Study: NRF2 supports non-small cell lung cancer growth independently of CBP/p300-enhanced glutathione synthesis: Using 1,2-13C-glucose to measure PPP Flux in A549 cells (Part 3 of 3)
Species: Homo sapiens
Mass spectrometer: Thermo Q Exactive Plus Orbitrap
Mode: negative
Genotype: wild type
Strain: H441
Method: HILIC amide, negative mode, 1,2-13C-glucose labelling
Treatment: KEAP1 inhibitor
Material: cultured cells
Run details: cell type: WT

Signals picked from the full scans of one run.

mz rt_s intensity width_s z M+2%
593.050 293 2.9e5 2 1 -
337.906 293 2.9e5 5 - -
256.945 293 2.8e5 2 - -
571.068 293 4.6e6 3 1 18
289.068 293 4.4e6 2 1 5
261.020 293 3.2e6 2 1 11
591.043 293 7.3e5 2 1 -
459.057 293 5.9e5 2 - -
259.013 293 5.3e5 2 - -
271.046 293 4.8e5 3 - -
280.104 293 4.3e5 4 - -
178.921 293 3.3e5 2 - -
158.915 293 2.9e5 2 - -
219.062 293 2.8e5 3 - -
445.053 293 2.3e6 2 1 21
176.916 293 1.1e6 2 - -
216.909 293 6.4e5 2 - -
79.956 293 5.7e5 1 - -
196.923 293 5.1e6 2 - -
271.057 293 2.1e6 2 1 -
174.937 293 1.9e6 2 - -
212.971 293 1.1e6 2 - -
196.931 293 9.6e5 2 - -
195.926 293 8.2e5 2 - -
178.963 293 5.8e5 2 - -
403.999 293 3.1e5 2 - -
97.958 294 1.6e6 2 - -
426.022 294 1.6e6 8 - -
216.918 294 6.4e5 3 - -
358.997 294 3.1e6 2 1 5
259.022 294 2.7e6 4 - -
427.026 294 8.8e5 7 - -
429.032 294 3.9e5 7 - -
268.965 294 3.7e5 3 - -
103.030 294 3.3e5 11 - -
448.063 294 3.1e5 2 - -
356.990 294 1.4e6 2 1 -
196.885 294 1.0e6 3 - -
296.969 294 5.7e5 3 - -
295.025 294 5.5e5 3 - -
295.894 294 3.2e5 2 - -
133.063 295 9.5e5 5 - -
266.958 295 7.1e5 4 - -
210.991 295 5.6e5 2 - -
306.998 295 3.3e5 3 - -
130.050 295 2.9e5 18 - -
194.058 295 2.8e5 4 - -
428.029 295 5.7e5 10 - -
184.037 295 4.0e5 3 - -
245.030 295 3.0e5 4 - -
212.979 295 1.0e6 10 - -
254.900 295 8.0e5 2 - -
160.910 295 5.6e5 8 - -
89.023 295 4.3e6 4 - -
117.009 295 1.0e6 3 - -
132.962 295 9.1e5 2 - -
203.067 295 9.0e5 2 - -
231.014 295 5.5e5 3 - -
145.013 295 4.8e5 3 - -
260.026 295 4.2e5 5 - -
360.955 295 4.2e5 3 - -
125.899 295 4.0e5 4 - -
244.976 295 4.0e5 3 - -
163.051 295 3.8e5 5 - -
88.039 296 3.5e6 3 - -
209.009 296 2.9e6 3 1 -
123.901 296 1.4e6 14 - -
291.040 296 1.3e6 2 1 -
165.018 296 1.2e6 3 1 -
133.008 296 1.1e6 4 - -
233.030 296 5.2e5 4 - -
266.020 296 4.5e5 3 - -
190.998 296 4.3e5 3 - -
250.046 296 4.0e5 3 - -
218.030 296 3.8e5 2 - -
134.894 296 3.2e5 9 - -
430.036 296 3.1e5 8 - -
88.987 296 3.6e6 2 - -
236.023 296 2.4e6 2 1 -
91.030 296 1.8e6 3 - -
135.018 296 1.5e6 16 - -
237.007 296 1.5e6 2 1 -
133.063 296 9.9e5 7 - -
236.030 296 7.7e5 3 - -
297.003 296 6.8e5 2 - -
112.050 296 5.9e5 127 - -
289.033 296 5.8e5 2 - -
359.006 296 5.5e5 2 - -
121.028 296 5.4e5 6 - -
290.037 296 4.2e5 2 - -
273.986 296 4.0e5 3 - -
125.023 296 3.5e5 4 - -
135.970 296 3.4e5 8 - -
337.083 296 2.3e6 3 1 7
252.004 296 7.3e5 3 - -
74.023 296 4.5e5 29 - -
199.000 296 3.7e5 8 - -
155.009 297 6.2e5 3 - -
592.088 297 2.8e5 2 1 -
209.030 297 1.5e6 5 1 8
